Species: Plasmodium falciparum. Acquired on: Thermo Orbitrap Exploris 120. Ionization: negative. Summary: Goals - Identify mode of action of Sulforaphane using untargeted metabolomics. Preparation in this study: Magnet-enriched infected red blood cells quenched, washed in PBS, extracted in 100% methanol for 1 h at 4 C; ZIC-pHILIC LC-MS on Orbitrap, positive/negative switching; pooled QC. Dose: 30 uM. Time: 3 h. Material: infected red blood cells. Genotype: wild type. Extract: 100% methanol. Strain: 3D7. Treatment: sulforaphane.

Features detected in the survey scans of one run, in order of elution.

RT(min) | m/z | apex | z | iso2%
12.31 | 326.874 | 1.1e5 | - | -
12.31 | 583.762 | 1.1e5 | - | -
12.31 | 570.772 | 1.1e5 | - | -
12.31 | 594.752 | 1.0e5 | - | -
12.31 | 324.865 | 9.9e4 | - | -
12.31 | 565.773 | 9.7e4 | - | -
12.31 | 796.673 | 9.3e4 | - | -
12.31 | 512.791 | 9.3e4 | - | -
12.31 | 590.759 | 8.9e4 | - | -
12.31 | 552.761 | 8.2e4 | - | -
12.31 | 239.016 | 7.9e4 | - | -
12.31 | 437.814 | 6.6e4 | - | -
12.33 | 472.821 | 5.5e5 | - | -
12.33 | 406.849 | 5.2e5 | - | -
12.33 | 337.864 | 3.4e5 | - | -
12.33 | 198.936 | 3.1e5 | - | -
12.33 | 494.803 | 2.5e5 | - | -
12.33 | 452.812 | 2.4e5 | - | -
12.33 | 636.744 | 2.0e5 | - | -
12.33 | 742.709 | 1.9e5 | - | -
12.33 | 309.506 | 1.9e5 | - | -
12.33 | 554.782 | 1.8e5 | - | -
12.33 | 463.803 | 1.8e5 | - | -
12.33 | 401.837 | 1.5e5 | - | -
12.33 | 423.832 | 1.4e5 | - | -
12.33 | 441.821 | 1.3e5 | - | -
12.33 | 764.690 | 1.2e5 | - | -
12.33 | 749.706 | 1.1e5 | - | -
12.33 | 512.813 | 9.1e4 | - | -
12.33 | 587.755 | 8.5e4 | - | -
12.33 | 870.654 | 7.5e4 | - | -
12.33 | 753.699 | 7.4e4 | - | -
12.33 | 322.867 | 7.2e4 | - | -
12.34 | 116.929 | 7.6e5 | - | -
12.34 | 194.906 | 7.5e5 | - | -
12.34 | 381.841 | 3.3e5 | - | -
12.34 | 370.850 | 2.9e5 | - | -
12.34 | 600.768 | 2.8e5 | - | -
12.34 | 434.823 | 2.8e5 | - | -
12.34 | 742.069 | 2.6e5 | - | -
12.34 | 536.794 | 2.6e5 | - | -
12.34 | 695.741 | 1.7e5 | - | -
12.34 | 713.726 | 1.7e5 | - | -
12.34 | 578.786 | 1.5e5 | - | -
12.34 | 684.750 | 1.5e5 | - | -
12.34 | 731.717 | 1.5e5 | - | -
12.34 | 622.749 | 1.0e5 | - | -
12.34 | 476.814 | 1.0e5 | - | -
12.34 | 465.824 | 9.8e4 | - | -
12.34 | 788.693 | 8.8e4 | - | -
12.34 | 534.795 | 7.3e4 | - | -
12.34 | 671.738 | 7.3e4 | - | -
12.36 | 304.901 | 6.1e5 | - | -
12.36 | 330.880 | 4.4e5 | - | -
12.36 | 352.862 | 4.0e5 | - | -
12.36 | 319.876 | 3.8e5 | - | -
12.36 | 518.806 | 2.9e5 | - | -
12.36 | 706.732 | 2.5e5 | - | -
12.36 | 372.858 | 2.3e5 | - | -
12.36 | 238.929 | 2.1e5 | - | -
12.36 | 728.714 | 1.8e5 | - | -
12.36 | 752.717 | 1.3e5 | - | -
12.36 | 582.779 | 1.1e5 | - | -
12.36 | 717.723 | 1.0e5 | - | -
12.36 | 489.827 | 1.0e5 | - | -
12.36 | 764.051 | 9.6e4 | - | -
12.36 | 653.750 | 9.4e4 | - | -
12.36 | 308.885 | 8.5e4 | - | -
12.36 | 454.820 | 7.7e4 | - | -
12.37 | 458.826 | 6.1e5 | - | -
12.37 | 405.844 | 4.4e5 | - | -
12.37 | 500.818 | 3.1e5 | - | -
12.37 | 677.753 | 3.0e5 | - | -
12.37 | 542.809 | 2.5e5 | - | -
12.37 | 593.770 | 1.9e5 | - | -
12.37 | 834.678 | 1.9e5 | - | -
12.37 | 699.735 | 1.7e5 | - | -
12.37 | 447.836 | 1.6e5 | - | -
12.37 | 1024.624 | 1.5e5 | - | -
12.37 | 635.761 | 1.3e5 | - | -
12.37 | 741.726 | 1.1e5 | - | -
12.37 | 434.845 | 9.3e4 | - | -
12.37 | 781.696 | 8.7e4 | - | -
12.37 | 624.770 | 8.2e4 | - | -
12.37 | 381.863 | 8.0e4 | - | -
12.37 | 714.478 | 7.6e4 | - | -
12.37 | 759.714 | 7.2e4 | - | -
12.37 | 725.396 | 7.1e4 | - | -
12.37 | 796.039 | 7.1e4 | - | -
12.39 | 564.791 | 7.1e5 | - | -
12.39 | 376.865 | 6.5e5 | - | -
12.39 | 659.764 | 2.9e5 | - | -
12.39 | 648.773 | 2.6e5 | - | -
12.39 | 476.837 | 2.6e5 | - | -
12.39 | 584.787 | 2.0e5 | - | -
12.39 | 688.743 | 2.0e5 | - | -
12.39 | 604.783 | 1.8e5 | - | -
12.39 | 706.076 | 1.3e5 | - | -
12.39 | 531.805 | 8.8e4 | - | -
12.39 | 911.663 | 8.6e4 | - | -
